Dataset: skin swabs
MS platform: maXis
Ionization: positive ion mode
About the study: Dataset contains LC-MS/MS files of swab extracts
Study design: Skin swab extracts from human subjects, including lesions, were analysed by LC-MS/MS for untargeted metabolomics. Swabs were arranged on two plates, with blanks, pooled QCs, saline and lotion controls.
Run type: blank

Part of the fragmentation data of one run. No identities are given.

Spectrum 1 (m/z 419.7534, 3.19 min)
m/z	相対強度
417.2291	414
415.2577	379
405.2269	323
404.7577	545
398.2033	399
396.2530	504
389.1442	278
381.2218	379
380.2373	741
367.2511	353
357.2212	429
351.7209	479
338.2214	348
336.1991	464
330.0855	379
309.2020	298
283.0899	383
262.1632	469
249.1682	363
248.1502	308
239.1884	454
218.1451	394
217.0805	303
214.0712	454
206.1522	348
204.0722	363
193.0465	338
133.0839	999

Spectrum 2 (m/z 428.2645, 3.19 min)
m/z	相対強度
426.7356	285
426.2154	285
419.7625	612
397.2562	212
392.2404	355
386.1835	396
383.2670	999
380.2290	269
375.7224	192
353.2068	236
352.2382	236
350.2067	253
344.7077	453
309.0124	383
299.1862	253
292.1906	673
292.1700	705
268.1625	367
248.1429	404
233.0756	375
205.1407	844
202.1040	302
193.0256	285
186.1102	310
177.1074	298
163.1099	232
147.1045	465
121.0878	424

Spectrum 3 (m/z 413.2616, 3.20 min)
m/z	相対強度
411.2057	289
411.0595	254
406.2269	208
394.2482	274
381.1208	225
358.0284	144
350.2188	271
349.1428	248
327.2013	130
307.7078	289
306.1887	147
289.1686	234
265.1699	167
250.9652	289
242.0689	165
240.1284	211
239.1508	243
228.1260	266
221.1401	228
200.9592	274
196.1364	234
175.0915	205
156.1055	196
146.0901	271
138.0305	280
133.0869	999
87.0422	309

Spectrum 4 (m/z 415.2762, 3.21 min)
m/z	相対強度
415.2772	275
406.7639	293
398.2455	445
397.2471	626
397.1964	243
380.2228	366
379.1758	206
359.2037	224
353.2115	311
314.2128	243
311.1845	177
289.1541	203
288.8436	214
285.1752	243
279.0498	250
270.1635	177
265.1687	416
228.1139	398
221.1333	253
204.1222	315
204.0173	214
193.0479	188
177.1882	243
177.1109	999
175.0963	594
135.0863	326
133.0845	326
83.0877	264

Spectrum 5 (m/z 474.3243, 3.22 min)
m/z	相対強度
474.3261	740
472.3007	169
467.7734	180
459.3043	140
458.3022	140
457.3032	999
433.0968	173
430.2090	248
427.2679	186
421.7122	171
385.1811	272
381.2500	259
355.6900	294
348.6895	177
336.2109	223
312.0619	171
303.1055	199
253.1692	171
239.1531	134
236.1579	289
233.0753	158
221.1434	199
177.1167	162
174.0805	202
161.1149	164
134.0897	145
133.0863	467
89.0589	193

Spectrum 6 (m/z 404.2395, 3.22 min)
m/z	相対強度
402.2240	178
397.7447	205
395.7205	190
395.2316	250
386.1764	154
381.1832	147
379.1759	227
373.2248	283
329.0705	225
279.1564	172
272.0330	140
266.1622	210
221.1398	245
211.1251	241
194.0928	281
193.0500	999
189.0431	194
188.1086	379
177.1154	780
166.0879	219
133.0829	497
132.0710	181
131.0735	201
122.0651	352
104.0411	138
103.0390	165
91.0765	174
89.0620	415

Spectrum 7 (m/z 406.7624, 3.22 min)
m/z	相対強度
405.2433	999
193.0516	85
177.1103	62

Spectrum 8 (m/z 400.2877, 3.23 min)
m/z	相対強度
400.2872	290
398.2121	82
392.7443	61
385.2387	60
384.7426	108
384.2676	281
384.2355	98
383.2647	999
353.2142	58
353.1800	55
307.2118	120
263.1818	67
228.1218	67
221.1378	58
206.1445	58
205.1413	45
193.0425	61
191.1264	108
177.1201	48
161.1174	74
147.1027	135
133.0846	264
117.0915	70
104.0798	46
103.0746	146
89.0591	131
87.0836	48
87.0450	49

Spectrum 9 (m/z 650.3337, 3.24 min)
m/z	相対強度
650.3408	999
648.3763	53
647.2792	38
632.2800	47
631.3270	40
622.0327	41
608.2048	41
574.6889	42
571.0463	58
570.3442	38
504.1625	60
500.2546	60
484.3151	40
483.0991	40
456.2350	47
435.2146	38
409.1147	47
403.7162	60
402.1660	43
352.1797	37
350.2294	60
274.1140	51
272.0739	34
264.1800	100
263.1735	51
229.0949	47
220.1551	254
134.0854	42

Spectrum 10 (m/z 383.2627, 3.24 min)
m/z	相対強度
383.2664	999
381.2579	119
364.2360	139
332.3424	209
332.2248	308
320.1921	215
307.2053	116
298.1576	189
297.0655	131
273.1400	171
267.1753	136
262.9282	151
249.1836	322
235.1441	195
205.1454	282
192.1274	238
191.1148	229
185.0873	195
177.1128	709
173.1235	357
161.1145	229
151.0982	241
147.0989	871
133.0825	232
129.0958	253
122.0592	232
105.0896	154
103.0754	424

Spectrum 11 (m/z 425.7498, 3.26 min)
m/z	相対強度
425.7532	136
418.2463	133
417.7463	214
417.2382	435
414.7688	125
406.7488	223
406.2574	296
391.2122	103
385.2628	121
383.2647	210
383.0831	114
305.1518	104
304.9501	129
296.8942	120
265.1648	112
255.1404	134
241.1304	148
232.1304	503
221.1363	162
210.1148	138
199.1293	217
177.1137	577
155.1011	130
152.1105	97
147.0995	208
134.0915	227
133.0874	999
89.0612	548

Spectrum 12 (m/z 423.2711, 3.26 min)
m/z	相対強度
421.2296	76
419.2531	76
417.7447	215
417.2419	414
415.2714	146
414.7503	282
407.2559	145
406.2548	492
404.2420	99
403.2118	87
397.2404	76
364.7381	93
362.2255	113
319.6975	155
311.6736	116
277.0986	89
243.1519	115
221.1380	99
204.0975	76
203.1261	120
190.1230	120
177.1042	176
152.0367	138
133.0861	999
128.0677	115
117.0880	172
101.0610	95
89.0587	533
